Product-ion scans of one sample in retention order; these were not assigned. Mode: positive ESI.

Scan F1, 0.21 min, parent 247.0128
232.0050:100 222.9997:29 203.0101:19 212.0153:15 241.0113:12 233.0043:10 241.9893:5 213.9940:5 234.0019:3 194.0050:3

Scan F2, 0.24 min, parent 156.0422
156.0420:100 74.0966:19 130.0629:12 110.0712:4 96.9685:2 112.0522:1 98.9188:1 75.0998:1 96.9217:1 131.0665:1

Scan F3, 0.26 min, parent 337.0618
96.9217:100 337.0610:77 80.9479:50 82.9449:35 140.0682:25 204.0242:21 135.0029:18 90.9765:14 162.0499:14 279.0554:13

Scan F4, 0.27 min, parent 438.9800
403.0074:100 112.8956:15 381.0241:14 404.0107:11 80.9479:9 98.9188:7 114.8930:6 135.0029:5 199.9906:5 191.0405:4

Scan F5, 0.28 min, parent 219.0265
82.9449:100 162.0499:47 90.9765:41 160.0342:12 80.9479:8 177.0608:8 144.1018:7 159.0502:7 219.0263:4 203.0542:3

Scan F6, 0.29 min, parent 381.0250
381.0253:100 203.0526:66 199.9906:60 255.0322:20 80.9479:19 323.0191:14 337.0350:12 62.9821:11 82.9449:10 164.9300:9

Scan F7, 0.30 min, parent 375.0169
375.0164:100 80.9479:12 135.0029:10 285.0214:10 303.0313:6 112.8956:2 154.9690:2 191.0430:1 329.0134:1 210.9924:1

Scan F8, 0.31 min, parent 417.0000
381.0253:100 199.9906:26 382.0284:11 255.0322:9 359.0432:8 337.0350:6 323.0195:6 226.0446:4 269.0475:4 62.9821:3

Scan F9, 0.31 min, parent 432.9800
396.9988:100 337.0609:16 398.0018:11 398.9984:7 359.0437:6 135.0029:5 242.0190:4 226.0452:4 96.9218:3 194.0220:3

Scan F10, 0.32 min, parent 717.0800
381.0250:100 315.0788:56 359.0434:33 199.9906:23 403.0083:17 382.0278:15 269.0473:11 112.8968:9 337.0661:9 203.0795:8

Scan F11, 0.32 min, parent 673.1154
337.0612:100 315.0787:59 381.0252:40 338.0644:14 199.9907:9 204.0243:8 316.0824:8 382.0283:5 279.0553:5 203.0768:4

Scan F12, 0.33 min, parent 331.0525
331.0527:100 287.0538:14 243.0647:10 225.0545:10 269.0436:5 305.0644:5 56.9652:5 199.0755:4 164.9306:3 261.0754:3

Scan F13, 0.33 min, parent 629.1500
337.0609:100 315.0786:14 338.0642:13 204.0242:7 279.0553:4 203.0767:3 247.0661:2 316.0823:2

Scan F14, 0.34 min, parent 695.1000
359.0432:100 337.0609:44 315.0795:38 403.0070:37 269.0478:18 360.0466:13 287.0575:10 176.0659:8 695.0975:7 204.0244:7

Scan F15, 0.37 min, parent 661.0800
315.0786:100 369.0032:45 316.0821:19 276.1429:11 370.0139:8 371.0073:3 316.1417:3 317.0869:2 192.0412:2 353.0353:2

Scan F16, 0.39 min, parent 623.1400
331.0441:100 287.0542:39 243.0646:18 305.0699:16 225.0544:15 332.0468:11 269.0437:8 349.0608:4 288.0620:4 199.0787:4

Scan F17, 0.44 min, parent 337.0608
337.0608:100 204.0242:26 279.0553:16 132.0032:14 203.0766:12 218.0761:8 175.0453:7 247.0661:6 138.0527:6 233.0506:5

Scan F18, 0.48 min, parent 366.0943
366.0947:100 264.9875:34 324.0012:28 239.0086:19 188.0701:15 230.0813:13 210.0506:12 229.1006:11 222.0475:8 247.1113:8

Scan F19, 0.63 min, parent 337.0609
337.0602:100 204.0275:30 215.0870:24 267.0450:18 279.0560:17 197.0764:16 132.0034:15 317.0612:9 141.9997:9 247.0703:9

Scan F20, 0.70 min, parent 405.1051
405.1062:100 188.0734:38 261.0580:28 302.0234:10 217.9819:6 114.1232:6 85.9923:5

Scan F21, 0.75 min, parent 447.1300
261.0541:100 279.0644:31 217.0647:15 262.0574:14 188.0707:14 447.1341:11 235.0789:10 430.1072:8 280.0683:6 316.0588:6

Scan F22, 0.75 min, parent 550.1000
188.0707:100 205.0973:33 146.0601:15 189.0740:15 346.0091:8 302.0180:8 112.0995:6 206.1010:5 347.0179:5 188.0472:3

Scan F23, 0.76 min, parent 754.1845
188.0707:100 205.0971:83 346.0091:21 302.0192:13 146.0619:10 189.0767:10 347.0207:8 206.1038:8 112.1003:6 227.0805:2

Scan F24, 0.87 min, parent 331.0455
169.0065:100 201.0332:90 141.0118:67 287.0538:61 243.0645:55 331.0466:49 225.0546:46 305.0654:28 269.0477:25 56.9656:22

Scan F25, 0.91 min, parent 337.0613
337.0612:100 215.0903:42 267.0494:34 204.0270:26 197.0793:24 120.0820:23 279.0595:12 311.0387:11 132.0040:9 268.0487:8

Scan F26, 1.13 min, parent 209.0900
163.0863:100 203.9382:50 209.0928:41 186.9651:39 84.9596:26 151.0407:15 164.1090:14 185.9292:10 176.9833:7 192.1042:7

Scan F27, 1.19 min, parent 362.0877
251.0925:100 269.1028:91 339.0719:47 57.0707:11 149.0251:11 252.0993:11 270.1099:6 239.0959:6 321.0647:5 357.0891:5

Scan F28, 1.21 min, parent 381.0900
269.1028:100 251.0923:91 339.0730:84 270.1110:19 321.0663:18 357.0871:9 252.0984:9 239.0967:5 362.7889:5 69.8978:4

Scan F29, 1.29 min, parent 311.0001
224.0229:100 287.9839:92 305.9945:37 196.0282:26 180.0330:22 198.0441:22 206.0130:20 178.0182:19 242.0328:17 288.9868:14

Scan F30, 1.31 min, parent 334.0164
287.9837:100 224.0228:89 305.9946:36 206.0121:20 242.0336:19 178.0177:18 196.0282:18 198.0438:15 288.9882:14 180.0330:13

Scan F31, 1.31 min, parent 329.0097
224.0230:100 287.9835:76 305.9995:39 242.0375:26 287.0561:23 206.0137:22 72.0814:8 196.0311:8 198.0466:8 319.0221:7

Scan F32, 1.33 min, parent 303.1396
303.1402:100 263.9040:18 281.9146:6 236.0261:3 102.0918:3 286.9233:3 254.0352:3 175.0359:3 221.2079:2 251.0556:2

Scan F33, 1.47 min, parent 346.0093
112.0994:100 302.0178:39 172.0293:17 70.0653:16 217.0266:16 174.0084:11 243.0101:10 99.0926:10 162.0101:9 186.0479:9

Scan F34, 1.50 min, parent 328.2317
198.0831:100 287.0996:21 189.0785:10 263.9081:6 180.0754:6 283.1778:6 89.0603:5 270.0770:3 103.0397:2 130.0508:2

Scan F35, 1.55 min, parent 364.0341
274.0392:100 275.0427:17 259.0787:11 246.0464:7 277.0878:5 186.9822:3 155.9749:3 243.9414:3 261.0822:3 149.0242:2

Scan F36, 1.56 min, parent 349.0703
259.0747:100 277.0848:61 160.0623:32 206.0516:22 116.0031:22 203.0842:21 97.9922:21 134.0134:10 132.0668:9 260.0820:8

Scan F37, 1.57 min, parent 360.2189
146.0982:100 360.2191:44 123.1167:24 106.0680:9 149.0616:8 145.1036:5 128.0887:4 102.0920:4 81.0706:3 124.1216:3

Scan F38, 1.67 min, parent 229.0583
181.0970:100 229.0580:32 211.1259:15 182.1010:12 212.1312:8 128.9525:6 125.0723:5 163.9412:3 70.0658:3 146.9630:3

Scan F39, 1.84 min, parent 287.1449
287.1460:100 217.0996:25 90.9774:24 263.9079:8 237.9091:7 84.9605:6 220.9359:6 86.0973:5 128.1467:5 249.9586:5

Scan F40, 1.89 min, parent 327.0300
262.9889:100 199.0278:86 280.9993:83 181.0171:43 286.0047:21 217.0380:15 304.0150:14 244.9783:12 263.9964:10 282.0020:8

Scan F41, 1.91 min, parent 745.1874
279.0901:100 204.0437:32 280.0930:15 124.0869:11 156.0112:10 281.0863:3 108.0441:2 205.0471:2

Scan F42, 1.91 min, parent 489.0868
301.0719:100 279.0901:30 302.0748:16 204.0440:12 124.0870:6 280.0939:6 156.0110:5 301.0399:5 303.0691:4 146.0705:4

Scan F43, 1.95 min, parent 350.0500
280.9993:100 262.9891:91 199.0278:79 181.0172:40 286.0049:28 304.0148:18 263.9917:14 244.9828:14 217.0417:9 282.0075:8

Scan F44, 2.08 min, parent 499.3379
198.1487:100 102.0913:81 499.3389:25 100.0756:22 199.1552:11 123.1178:4 84.0820:3 81.0708:3 142.0871:3 448.5430:2

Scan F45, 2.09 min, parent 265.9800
223.9703:100 225.9682:70 117.0573:51 143.0731:35 265.9804:35 224.9736:14 145.0538:10 187.0648:6 223.9496:6 220.9085:5

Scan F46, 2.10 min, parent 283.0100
265.9804:100 223.9703:89 267.9783:71 225.9683:61 143.0730:22 117.0573:20 266.9833:15 224.9738:12 237.0018:7 158.0834:6

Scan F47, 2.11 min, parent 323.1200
323.1222:100 265.9850:4 223.9731:1 72.0815:1

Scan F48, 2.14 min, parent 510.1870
510.1873:100 299.1018:80 273.1276:54 315.1326:50 347.1653:36 331.1316:13 313.1219:13 253.0996:12 478.1679:10 348.1695:9

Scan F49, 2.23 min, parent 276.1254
213.9227:100 276.1260:39 231.9329:27 236.9427:16 201.9226:12 132.0129:11 183.9149:11 55.9352:10 258.1198:10 212.1135:9

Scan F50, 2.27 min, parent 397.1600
397.1597:100 361.1827:4 113.0221:1 362.1938:1

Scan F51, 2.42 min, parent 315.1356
133.0649:100 315.1368:77 102.0913:14 287.1374:13 134.0698:11 300.1147:9 69.0342:8 297.1297:7 218.0843:7 188.0732:6

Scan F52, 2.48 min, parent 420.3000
420.2950:100 338.2167:32 339.2267:3 123.1180:3 148.0986:3 374.8808:2 86.0968:2 68.9576:2 58.0399:2 54.8976:2

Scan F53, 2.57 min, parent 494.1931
494.1919:100 299.1016:74 273.1221:42 315.1326:34 347.1598:33 462.1675:25 313.1228:21 331.1337:16 253.1014:14 300.1099:14

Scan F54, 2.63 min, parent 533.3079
102.0913:100 533.3043:16 123.1166:14 81.0704:5 62.0607:4 103.0952:4 128.1079:3 497.8389:3 419.7429:2 184.1710:2

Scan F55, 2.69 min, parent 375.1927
261.0864:100 194.0811:45 215.0814:45 375.1917:44 187.0865:42 357.1805:21 152.0704:19 262.0891:17 197.0710:17 259.1113:12

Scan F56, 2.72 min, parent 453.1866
453.1859:100 86.0968:11 156.0786:7 299.1423:5 104.1084:4 93.9339:3

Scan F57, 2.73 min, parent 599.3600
102.0913:100 298.1638:51 81.0706:22 599.3553:15 301.1231:11 255.1161:10 540.3452:8 565.2437:8 208.1931:7 320.0420:7

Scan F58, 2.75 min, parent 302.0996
256.1003:100 255.1122:67 302.1006:51 257.0992:21 228.1025:15 284.0955:13 227.1174:10 162.0570:9 283.1078:8 241.0467:7

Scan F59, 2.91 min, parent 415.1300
415.1256:100 347.8578:4 375.8558:4 379.1544:4 361.0731:4 365.8728:3 84.0813:3 143.0957:3 283.7849:3 155.1325:2

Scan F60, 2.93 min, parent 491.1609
491.1601:100 89.0604:4 453.1939:3 455.1924:2 166.8457:1 339.6982:1 122.0041:1 144.8649:1 118.1371:1 238.0461:1

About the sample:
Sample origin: Homo sapiens
MS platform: Q Exactive
Preparation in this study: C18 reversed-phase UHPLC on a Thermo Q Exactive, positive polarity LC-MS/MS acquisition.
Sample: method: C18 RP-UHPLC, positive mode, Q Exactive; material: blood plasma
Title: ONR HumanStudy
Keywords: Sleep
